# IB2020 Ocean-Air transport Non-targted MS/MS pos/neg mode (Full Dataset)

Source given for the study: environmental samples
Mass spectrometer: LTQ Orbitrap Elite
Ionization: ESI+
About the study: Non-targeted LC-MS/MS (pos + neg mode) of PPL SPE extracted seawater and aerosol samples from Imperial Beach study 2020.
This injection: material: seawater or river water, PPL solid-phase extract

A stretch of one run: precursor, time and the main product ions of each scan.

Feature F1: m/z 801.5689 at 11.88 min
# Ion m/z,RelativeIntensity
801.5661,1000
89.0632,51

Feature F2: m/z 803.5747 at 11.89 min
# Ion m/z,RelativeIntensity
803.5726,1000
221.9968,11
781.8336,11
67.8852,11
338.1870,10
147.8810,10
327.3018,10
360.8347,9
149.1898,9
59.0135,9
163.1575,9

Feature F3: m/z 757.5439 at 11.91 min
# Ion m/z,RelativeIntensity
757.5406,1000
757.7106,25
757.6602,19
757.7858,14
757.3699,5

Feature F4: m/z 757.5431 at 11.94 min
# Ion m/z,RelativeIntensity
757.5396,1000
557.3611,5

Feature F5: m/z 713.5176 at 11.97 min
# Ion m/z,RelativeIntensity
713.5147,1000
713.7012,8
713.7390,8
713.2926,7
713.3273,6

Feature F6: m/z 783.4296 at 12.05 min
# Ion m/z,RelativeIntensity
555.2187,1000
783.4259,485
556.2220,213
270.9849,109
273.1794,86
329.0260,45

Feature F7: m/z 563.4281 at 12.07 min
# Ion m/z,RelativeIntensity
563.4257,1000
311.1451,119
312.1486,14

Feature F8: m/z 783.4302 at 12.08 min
# Ion m/z,RelativeIntensity
555.2186,1000
783.4264,461
556.2219,237
270.9849,98
273.1794,83
329.0265,51

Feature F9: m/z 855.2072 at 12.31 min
# Ion m/z,RelativeIntensity
855.2030,1000
629.4131,468
371.2180,396
355.2213,214
297.1815,193
333.2405,150
353.2083,94
142.0854,90
373.2327,83
454.9765,61
111.9111,57
437.3593,57
555.2187,57
180.8779,55
143.8480,54
582.2652,54
238.7377,53
239.2336,49

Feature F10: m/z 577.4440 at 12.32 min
# Ion m/z,RelativeIntensity
577.4413,1000
325.1606,130
405.2223,17
326.1644,9
447.3069,6

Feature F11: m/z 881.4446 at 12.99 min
# Ion m/z,RelativeIntensity
603.2181,1000
881.4408,664
605.2339,625
270.9846,269
323.1936,159
329.0266,146
321.1779,121
604.2231,66
606.2361,61
67.0235,43
288.9931,40

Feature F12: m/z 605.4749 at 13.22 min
# Ion m/z,RelativeIntensity
605.4678,1000
325.1605,243
329.0247,126
440.0210,87
467.6740,59
249.8882,56
188.8929,56
433.3346,55
506.9057,55
501.1839,53
283.3063,51
238.2584,48
422.2798,47

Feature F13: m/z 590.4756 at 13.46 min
# Ion m/z,RelativeIntensity
590.4811,1000
348.2496,205
334.2375,116
280.6942,54
451.7587,50
352.2487,38
90.1087,35
327.3638,35
323.3434,34
265.2666,33
152.0750,32
62.0607,32
120.9293,31
54.0066,27

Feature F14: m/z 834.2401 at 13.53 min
# Ion m/z,RelativeIntensity
299.0606,1000
239.0938,912
355.0686,687
167.0547,685
357.0673,521
300.0603,400
301.0576,397
359.0263,388
356.0692,324
361.0254,280
225.0416,268
91.0566,267
240.0938,247
241.0903,212
360.0262,212
285.0084,195
373.0799,180
149.0439,156

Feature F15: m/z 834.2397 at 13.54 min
# Ion m/z,RelativeIntensity
299.0604,1000
239.0941,918
355.0681,864
357.0655,634
167.0546,622
301.0587,466
300.0603,432
359.0273,386
356.0688,347
225.0423,301
91.0568,283
361.0245,276
240.0953,252
241.0900,221
360.0286,207
285.0095,190
373.0788,187
344.9753,181

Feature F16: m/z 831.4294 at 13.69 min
# Ion m/z,RelativeIntensity
555.2184,1000
831.4254,697
603.2185,653
556.2217,228
270.9846,218
604.2218,161
321.1792,105
329.0267,102
273.1791,93
299.0605,54
288.9955,43
355.0703,42

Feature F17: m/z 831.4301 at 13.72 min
# Ion m/z,RelativeIntensity
555.2182,1000
831.4252,750
603.2177,612
270.9850,213
556.2198,174
604.2208,146
329.0262,130
321.1794,116
273.1786,93
288.9951,44

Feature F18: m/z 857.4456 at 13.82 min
# Ion m/z,RelativeIntensity
555.2186,1000
857.4418,475
629.2346,193
270.9851,115
347.1938,107
329.0279,60

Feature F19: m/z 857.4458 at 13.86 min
# Ion m/z,RelativeIntensity
555.2186,1000
857.4404,426
629.2335,254
347.1944,113
270.9839,110
329.0258,74
273.1788,41

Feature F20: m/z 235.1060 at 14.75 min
# Ion m/z,RelativeIntensity
235.1069,1000
151.0385,491
111.0532,155
179.1063,84
189.1266,50
175.1107,47
217.1234,36
189.0917,31
217.0863,30
147.0805,29
175.0759,26
207.0540,25
193.1229,23
207.1025,21
147.1169,21

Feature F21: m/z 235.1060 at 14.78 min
# Ion m/z,RelativeIntensity
235.1061,1000
151.0383,444
111.0529,160
179.1059,96
217.1198,51
189.1267,47
175.1118,45
175.0733,39
189.0903,31
217.0855,31
207.0533,30
161.0959,24
123.0805,24
161.0590,24
193.0853,20
151.0748,20
207.1015,19

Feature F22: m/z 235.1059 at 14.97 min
# Ion m/z,RelativeIntensity
235.1066,1000
151.0385,489
111.0531,178
179.1055,91
217.1217,59
175.1111,49
189.1271,40
217.0865,38
189.0912,37
207.0533,33
193.0866,28
175.0758,24
207.1013,24
161.1324,23
161.0960,23

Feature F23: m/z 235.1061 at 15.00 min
# Ion m/z,RelativeIntensity
235.1059,1000
151.0384,518
111.0530,197
179.1060,64
217.1212,58
189.1264,44
217.0852,42
175.1113,38
175.0747,37
161.0962,32
189.0914,30
207.0534,29
133.1013,28
147.0802,25
177.0908,25
207.1012,25
151.0751,24
147.1161,22
